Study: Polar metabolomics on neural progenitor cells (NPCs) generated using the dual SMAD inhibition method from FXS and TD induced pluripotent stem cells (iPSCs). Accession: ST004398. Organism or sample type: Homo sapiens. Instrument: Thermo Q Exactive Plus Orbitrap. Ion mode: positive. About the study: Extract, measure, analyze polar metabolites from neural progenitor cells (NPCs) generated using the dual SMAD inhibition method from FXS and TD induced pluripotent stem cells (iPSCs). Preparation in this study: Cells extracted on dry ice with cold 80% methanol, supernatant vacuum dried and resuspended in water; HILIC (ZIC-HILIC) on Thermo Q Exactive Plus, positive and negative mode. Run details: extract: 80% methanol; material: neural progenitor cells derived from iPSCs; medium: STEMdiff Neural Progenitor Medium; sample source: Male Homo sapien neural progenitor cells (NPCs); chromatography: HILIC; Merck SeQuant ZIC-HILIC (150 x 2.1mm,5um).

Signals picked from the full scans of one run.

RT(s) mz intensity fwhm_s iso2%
7 148.090 5.4e4 82 -
7 201.147 5.2e4 13 -
7 106.087 3.1e4 7 -
10 151.123 4.4e4 14 -
10 166.123 3.7e4 17 -
10 170.081 3.5e4 10 -
12 140.107 4.1e4 22 -
13 262.143 4.0e4 13 -
13 195.138 3.6e4 17 -
13 256.300 3.6e4 14 -
13 213.185 3.4e4 9 -
14 160.901 6.4e4 35 -
14 400.167 3.5e4 19 -
16 209.153 4.7e4 7 -
16 708.511 4.1e4 6 -
16 259.169 3.0e4 12 -
17 175.131 3.3e4 13 -
19 273.189 3.2e4 14 -
20 468.389 4.3e4 10 -
20 523.600 4.0e4 10 -
20 177.127 3.6e4 14 -
20 545.460 2.9e4 6 -
22 140.071 4.5e4 37 -
22 297.242 4.1e4 17 -
22 230.175 3.0e4 7 -
23 115.095 3.9e4 17 -
25 353.207 4.6e4 26 -
25 277.179 4.0e4 12 -
25 239.106 3.6e4 13 -
25 107.086 3.3e4 14 -
25 186.149 3.2e4 16 -
26 140.126 5.1e4 10 -
26 183.185 4.5e4 27 -
26 214.159 4.4e4 20 -
26 215.175 4.2e4 20 -
26 182.117 4.2e4 23 -
26 176.082 4.1e4 29 -
26 312.362 4.0e4 16 -
26 197.153 4.0e4 17 -
26 225.123 3.2e4 10 -
27 177.106 4.6e4 27 -
29 214.099 4.0e4 19 -
29 244.932 3.9e4 29 -
29 173.128 3.7e4 13 -
29 400.887 3.7e4 16 -
29 482.404 3.4e4 11 -
30 178.086 5.4e4 22 -
30 201.147 4.7e4 11 -
30 393.297 4.4e4 19 -
30 154.061 4.1e4 9 -
30 200.093 4.1e4 9 -
30 138.091 3.9e4 19 -
30 321.264 3.6e4 20 -
32 243.120 4.7e4 22 -
32 284.961 4.4e4 26 -
32 170.137 3.4e4 11 -
33 179.070 4.9e4 33 -
33 352.182 4.2e4 10 -
33 184.133 3.8e4 13 -
33 190.126 3.6e4 22 -
33 228.123 3.6e4 17 -
33 245.165 3.1e4 11 -
36 119.061 4.4e4 11 -
36 155.093 4.0e4 14 -
36 272.222 3.5e4 11 -
37 142.159 4.4e4 32 -
37 438.378 4.2e4 13 -
37 440.358 3.9e4 19 -
39 168.123 5.0e4 16 -
39 144.077 4.6e4 16 -
39 173.128 4.3e4 17 -
39 111.067 4.2e4 23 -
39 160.087 3.8e4 23 -
39 115.070 3.6e4 19 -
39 206.103 3.4e4 11 -
40 262.143 4.5e4 16 -
40 208.169 4.3e4 16 -
40 193.142 4.1e4 14 -
40 130.164 4.0e4 7 -
40 124.052 3.7e4 16 -
40 81.070 3.6e4 13 -
42 124.112 5.1e4 26 -
43 322.910 4.8e4 43 -
43 208.100 3.5e4 11 -
45 394.352 3.6e4 6 -
45 230.175 3.4e4 10 -
46 130.154 5.4e4 36 -
46 169.122 4.4e4 17 -
46 203.107 4.2e4 37 -
46 162.076 3.9e4 17 -
48 327.078 5.8e4 46 -
48 329.159 4.0e4 10 -
48 214.099 3.9e4 11 -
48 141.085 3.9e4 9 -
49 257.149 4.1e4 9 -
49 185.154 3.8e4 9 -
49 105.074 3.5e4 13 -
49 283.165 3.1e4 10 -
50 140.107 3.9e4 23 -
50 194.154 3.9e4 7 -
50 201.160 3.8e4 20 -
50 242.130 3.4e4 7 -
52 93.041 5.5e4 75 -
53 171.157 5.5e4 9 -
53 244.097 5.0e4 6 -
53 186.112 4.8e4 34 -
53 97.065 3.3e4 19 -
55 168.069 2.3e5 6 -
55 409.271 8.5e4 29 -
55 160.901 7.7e4 7 -
55 213.138 6.8e4 32 -
55 151.061 6.0e4 33 -
55 96.064 5.6e4 49 -
55 218.154 5.4e4 36 -
55 162.066 4.9e4 11 -
55 272.222 4.8e4 23 -
55 161.071 4.7e4 7 -
55 166.123 4.4e4 20 -
55 105.070 4.3e4 11 -
55 206.103 4.1e4 7 -
55 239.106 4.0e4 11 -
55 213.123 4.0e4 9 -
60 211.133 5.1e4 34 -
60 308.091 3.7e4 20 -
60 175.131 3.6e4 24 -
62 284.961 5.8e4 22 -
62 208.100 4.3e4 23 -
62 523.600 3.6e4 30 -
63 186.008 5.3e4 57 -
63 211.144 3.8e4 11 -
63 174.149 3.3e4 26 -
65 153.139 6.0e4 36 -
65 168.138 4.2e4 17 -
65 162.091 3.8e4 10 -
66 243.185 1.2e5 20 -
66 180.113 7.9e4 73 -
66 131.064 6.8e4 29 -
66 229.170 6.5e4 19 -
66 201.123 6.0e4 59 -
66 189.138 6.0e4 27 -
66 164.107 5.8e4 30 -
66 96.081 5.5e4 44 -
66 171.157 5.5e4 10 -
66 305.303 5.4e4 40 -
66 171.143 5.2e4 30 -
66 119.061 4.9e4 60 -
66 199.108 4.9e4 89 -
66 184.108 4.4e4 24 -
66 128.090 4.2e4 11 -
66 206.117 3.5e4 16 -
68 112.112 5.1e4 103 -
68 140.071 3.9e4 11 -
69 110.080 5.4e4 14 -
69 252.159 3.4e4 13 -
70 173.128 4.6e4 29 -
70 214.099 4.3e4 13 -
72 517.429 4.5e4 24 -
72 227.200 3.6e4 11 -
72 193.142 3.2e4 10 -
73 148.087 3.8e5 60 -
73 150.103 2.9e5 34 -
73 134.071 2.8e5 66 -
73 126.103 2.4e5 26 -
73 202.108 1.9e5 56 -
73 150.066 1.6e5 54 -
73 177.113 1.5e5 67 -
73 188.093 1.5e5 59 -
73 161.082 1.4e5 27 -
73 178.109 1.2e5 50 -
73 189.113 1.2e5 34 -
73 165.113 1.0e5 62 -
73 141.077 9.7e4 79 -
73 113.090 9.4e4 53 -
73 111.075 9.4e4 50 -
73 99.075 9.2e4 66 -
73 160.901 8.1e4 16 -
73 216.124 7.6e4 50 -
73 176.082 6.9e4 53 -
73 206.154 6.6e4 59 -
73 257.233 6.5e4 32 -
73 87.100 6.5e4 24 -
73 214.108 6.1e4 70 -
73 351.162 5.8e4 13 -
73 183.113 5.6e4 63 -
73 141.139 5.6e4 11 -
73 218.103 5.6e4 26 -
73 204.051 5.6e4 37 -
73 141.085 5.3e4 47 -
73 388.393 4.8e4 40 -
73 183.186 4.7e4 19 -
73 137.065 4.2e4 17 -
75 243.120 5.2e4 34 -
75 195.113 4.5e4 13 -
75 214.159 4.1e4 32 -
75 141.051 3.6e4 14 -
76 76.076 5.0e4 99 -
76 353.207 4.9e4 36 -
76 171.156 4.5e4 16 -
76 81.070 4.3e4 19 -
76 106.087 3.2e4 19 -
78 182.092 6.9e4 65 -
78 164.115 5.3e4 37 -
78 124.051 4.8e4 32 -
79 200.093 5.9e4 62 -
80 168.123 4.5e4 26 -
80 197.153 4.0e4 26 -
82 201.113 4.3e4 10 -
82 115.054 3.1e4 10 -
83 139.018 5.8e4 96 -
83 154.990 5.5e4 44 -
83 165.091 5.2e4 70 -
83 150.027 4.4e4 29 -
83 277.179 3.8e4 16 -
83 297.242 3.4e4 14 -
85 94.045 4.8e4 32 -
85 185.154 4.8e4 37 -
85 147.076 3.9e4 9 -
86 329.159 4.0e4 7 -
86 213.123 3.9e4 9 -
88 239.106 3.9e4 7 -
88 264.195 3.3e4 7 -
91 83.024 3.7e4 9 -
92 186.112 5.3e4 32 -
92 142.159 4.8e4 26 -
92 153.091 4.5e4 50 -
93 153.077 1.1e5 69 -
93 209.154 6.6e4 50 -
93 183.149 4.8e4 10 -
93 416.373 4.0e4 19 -
93 232.119 3.8e4 14 -
93 262.143 3.6e4 14 -
95 154.097 2.7e5 89 -
95 138.066 2.6e5 89 -
95 145.097 2.0e5 96 -
95 177.077 1.3e5 50 -
95 205.108 9.2e4 49 -
95 153.139 5.9e4 7 -
95 220.119 5.8e4 93 -
95 123.075 5.5e4 47 -
95 139.061 5.1e4 7 -
95 550.628 5.0e4 26 -
95 194.154 4.6e4 39 -
95 171.157 4.4e4 20 -
95 168.102 4.3e4 36 -
95 215.175 4.2e4 10 -
95 208.169 4.1e4 16 -
95 115.070 3.5e4 11 -
95 186.185 3.2e4 16 -
96 163.098 5.1e5 27 -
96 126.066 4.8e5 64 -
96 137.082 4.2e5 73 -
96 149.082 3.9e5 67 -
96 182.190 3.7e5 39 -
96 175.098 3.5e5 66 -
96 152.082 3.1e5 89 -
96 149.074 3.0e5 16 -
96 197.165 2.8e5 13 -
96 138.103 2.5e5 57 -
96 164.093 2.5e5 14 -
96 166.097 2.3e5 66 -
96 129.139 2.3e5 9 -
96 179.093 2.1e5 80 -
96 139.087 2.0e5 70 -
96 164.082 1.9e5 57 -
96 185.128 1.9e5 9 -
96 162.102 1.8e5 21 -
96 143.118 1.8e5 14 -
96 165.077 1.6e5 73 -
96 167.093 1.6e5 70 -
96 135.066 1.6e5 69 -
96 168.069 1.5e5 10 -
96 108.056 1.5e5 97 -
96 157.079 1.4e5 9 -
96 193.108 1.4e5 30 -
96 217.104 1.4e5 13 -
96 139.098 1.3e5 54 -
96 191.093 1.3e5 67 -
96 96.056 1.3e5 86 -
96 168.077 1.2e5 62 -
96 176.093 1.2e5 60 -
96 178.097 1.1e5 54 -
96 187.098 1.0e5 53 -
96 102.067 1.0e5 42 -
96 111.067 9.9e4 11 -
96 210.196 9.5e4 39 -
96 213.138 9.2e4 17 -
96 181.108 8.8e4 60 -
96 280.096 8.0e4 6 -
96 204.051 7.8e4 10 -
96 148.090 7.6e4 19 -
96 173.082 7.3e4 66 -
96 161.071 7.2e4 9 -
96 163.086 7.1e4 42 -
96 108.081 7.0e4 16 -
96 231.149 7.0e4 17 -
96 160.087 6.9e4 52 -
96 154.061 6.9e4 69 -
96 351.161 6.6e4 6 -
96 183.095 6.5e4 11 -
96 204.124 6.3e4 60 -
96 160.901 6.2e4 11 -
96 190.122 6.1e4 34 -
96 177.106 5.8e4 40 -
96 164.107 5.7e4 16 -
96 96.064 5.6e4 42 -
96 171.141 5.6e4 22 -
96 206.103 5.5e4 42 -
96 199.170 5.5e4 47 -
96 96.081 5.4e4 29 -
96 208.133 5.3e4 13 -
96 127.061 5.2e4 76 -
96 152.107 5.2e4 72 -
96 130.123 5.1e4 14 -
96 162.066 5.1e4 27 -
96 84.064 5.1e4 85 -
96 409.271 5.0e4 13 -
96 223.173 5.0e4 27 -
96 400.887 5.0e4 27 -
96 131.064 4.7e4 7 -
96 197.103 4.6e4 22 -
96 523.600 4.4e4 13 -
96 284.961 4.3e4 22 -
96 203.092 4.3e4 22 -
96 174.077 4.3e4 13 -
98 126.128 7.4e4 59 -
98 142.097 6.1e4 86 -
98 78.956 5.5e4 60 -
98 204.138 4.8e4 19 -
98 184.108 4.7e4 19 -
98 192.088 3.6e4 26 -
99 84.056 1.7e5 97 -
99 132.121 9.6e4 93 -
99 179.070 5.1e4 9 -
99 195.113 4.2e4 23 -
99 177.127 3.2e4 10 -
101 143.040 4.8e4 32 -
101 181.122 3.5e4 16 -
102 218.103 4.6e4 10 -
102 322.910 3.9e4 20 -
105 118.069 6.3e4 75 -
105 144.077 6.0e4 57 -
106 133.097 4.6e4 27 -
106 244.097 4.6e4 44 -
108 85.040 1.5e5 106 -
108 769.509 1.1e5 9 -
108 228.123 5.6e4 69 -
109 577.519 4.8e5 9 -
109 337.273 2.5e5 7 -
109 365.305 1.9e5 7 -
109 311.258 1.6e5 9 -
109 797.530 1.5e5 4 -
109 775.548 1.4e5 6 -
109 363.289 1.0e5 7 -
109 783.850 7.3e4 6 -
111 625.519 4.9e5 9 -
111 814.559 4.6e5 7 -
111 812.544 4.4e5 7 -
111 840.574 3.8e5 7 -
111 906.604 3.2e5 9 -
111 816.573 2.1e5 9 -
111 575.503 2.0e5 9 -
111 810.527 2.0e5 7 -
111 838.558 1.9e5 10 -
111 842.588 1.8e5 6 -
111 889.577 1.2e5 6 -
111 754.500 1.1e5 7 -
111 313.274 1.0e5 6 -
111 880.589 9.9e4 6 -
111 605.550 9.9e4 6 -
111 836.542 9.7e4 6 -
111 739.824 6.8e4 7 -
111 212.084 5.4e4 9 -
112 603.535 3.3e5 9 -
112 902.574 2.8e5 9 -
112 887.563 2.4e5 7 -
112 601.519 1.7e5 9 -
112 504.324 1.4e5 7 -
112 786.526 1.4e5 17 -
112 219.174 1.2e5 7 -
113 431.388 3.6e5 9 -
113 680.480 3.6e5 9 -
113 914.640 3.2e5 7 -
113 165.091 2.8e5 11 -
113 538.520 2.6e5 7 -
113 473.399 2.4e5 10 -
113 778.572 2.3e5 16 -
113 958.667 2.2e5 11 -
113 870.615 2.2e5 10 -
113 794.568 2.2e5 10 -
113 84.396 1.9e5 9 -
113 429.372 1.9e5 11 -
113 430.380 1.9e5 10 -
113 703.823 1.8e5 7 -
113 689.149 1.7e5 13 -
113 748.520 1.6e5 11 -
113 84.507 1.6e5 16 -
113 371.101 1.6e5 7 -
113 796.583 1.6e5 17 -
113 520.509 1.4e5 14 -
113 628.195 1.3e5 6 -
